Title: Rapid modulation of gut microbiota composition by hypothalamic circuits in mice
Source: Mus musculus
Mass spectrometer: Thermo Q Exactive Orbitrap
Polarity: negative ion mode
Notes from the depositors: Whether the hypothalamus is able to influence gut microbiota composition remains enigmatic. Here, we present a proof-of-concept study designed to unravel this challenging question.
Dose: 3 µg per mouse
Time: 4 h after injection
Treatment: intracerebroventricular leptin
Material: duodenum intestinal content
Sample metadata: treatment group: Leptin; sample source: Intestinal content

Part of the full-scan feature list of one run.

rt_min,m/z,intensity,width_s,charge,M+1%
0.24,174.9649,2.2e4,29,-,-
0.24,127.9405,2.2e4,36,-,-
0.29,115.0413,1.8e4,29,-,-
0.35,119.9501,2.8e4,26,-,-
0.35,166.8617,1.9e4,26,-,-
0.40,146.9737,5.8e4,25,-,-
0.40,150.8877,5.3e4,36,-,-
0.40,183.0103,2.0e4,23,-,-
0.40,142.0520,1.7e4,23,-,-
0.46,82.9724,3.1e5,50,-,-
0.46,130.9585,1.1e5,39,-,-
0.46,70.9462,9.6e4,36,-,-
0.46,87.9732,3.5e4,36,-,-
0.46,235.8646,3.2e4,26,-,-
0.46,114.9929,2.5e4,16,-,-
0.46,142.9250,2.4e4,16,-,-
0.46,401.8989,1.9e4,20,-,-
0.51,91.0074,5.6e5,36,-,-
0.51,135.9220,3.7e5,39,-,-
0.51,94.9259,2.8e5,39,-,-
0.51,137.9191,1.4e5,39,-,-
0.51,108.9032,1.4e5,39,-,-
0.51,110.9002,1.2e5,36,-,-
0.51,138.0320,9.0e4,26,-,-
0.51,137.0004,6.5e4,36,-,-
0.51,61.9899,5.3e4,26,-,-
0.51,262.8829,3.8e4,35,-,-
0.51,229.0881,3.5e4,39,-,-
0.51,146.0470,3.5e4,29,-,-
0.51,130.0521,2.8e4,26,-,-
0.51,168.8879,2.1e4,16,-,-
0.51,156.0320,1.6e4,20,-,-
0.57,121.9453,6.6e5,23,-,-
0.57,92.9287,4.1e5,39,-,-
0.57,177.9067,1.1e5,36,-,-
0.57,179.9036,8.1e4,39,-,-
0.57,330.9188,7.4e4,36,-,-
0.57,216.8769,7.1e4,33,-,-
0.57,170.9452,5.5e4,39,-,-
0.57,104.9550,5.4e4,39,-,-
0.57,181.9005,2.9e4,23,-,-
0.57,155.0474,2.4e4,26,-,-
0.57,90.0284,2.1e4,26,-,-
0.57,177.0424,1.8e4,23,-,-
0.57,167.0470,1.6e4,29,-,-
0.57,68.0142,1.5e4,26,-,-
0.62,102.9578,1.5e5,43,-,-
0.62,152.8847,6.3e4,36,-,-
0.62,91.0133,4.4e4,85,-,-
0.62,194.1042,2.9e4,40,-,-
0.62,166.8375,2.1e4,29,-,-
0.62,155.8753,2.0e4,36,-,-
0.67,175.0620,2.8e4,36,-,-
0.67,179.0219,2.3e4,23,-,-
0.78,589.4503,3.0e5,13,-,-
0.84,91.0111,6.4e4,66,-,-
0.84,452.3014,4.0e4,56,-,-
0.89,423.3480,5.6e5,20,-,-
0.89,451.3793,4.6e5,17,-,-
0.95,630.4785,4.5e5,13,-,-
0.95,279.2328,3.5e5,34,-,-
0.95,389.2690,3.0e5,17,-,-
0.95,375.1848,2.6e5,14,-,-
0.95,407.2112,2.0e5,13,-,-
0.95,377.1989,1.5e5,10,-,-
0.95,325.2385,1.2e5,27,-,-
0.95,363.1817,6.4e4,17,-,-
0.95,440.2649,5.4e4,24,-,-
1.01,349.2411,2.7e5,14,-,-
1.01,469.2814,8.8e4,14,-,-
1.07,135.9721,4.9e5,14,-,-
1.07,747.5186,3.7e5,10,-,-
1.07,96.0100,3.4e5,14,-,-
1.07,166.0155,2.9e5,20,-,-
1.07,501.2876,2.7e5,14,-,-
1.07,494.2578,2.6e5,10,-,-
1.07,510.2524,1.9e5,10,-,-
1.07,150.9926,1.4e5,14,-,-
1.07,91.0283,1.1e5,27,-,-
1.07,555.3199,6.1e4,17,-,-
1.07,91.0175,3.7e4,50,-,-
1.07,90.9910,3.6e4,53,-,-
1.12,331.1222,6.9e5,10,-,-
1.12,340.1186,6.3e5,20,-,-
1.12,235.0257,4.4e5,10,-,-
1.12,134.8959,2.2e5,10,-,-
1.12,540.3382,2.0e5,14,-,-
1.12,137.0005,1.1e5,13,-,-
1.12,885.5520,8.1e4,13,-,-
1.12,126.0209,7.9e4,13,-,-
1.12,136.8929,7.6e4,20,-,-
1.12,138.8614,3.4e4,43,-,-
1.12,100.0049,3.1e4,20,-,-
1.18,138.0209,6.6e5,17,-,-
1.18,141.9249,6.6e5,13,-,-
1.18,315.1272,5.8e5,10,-,-
1.18,185.0828,3.3e5,24,-,-
1.18,121.0056,3.3e5,13,-,-
1.18,470.2762,3.3e5,17,1,33
1.18,132.0501,1.8e5,20,-,-
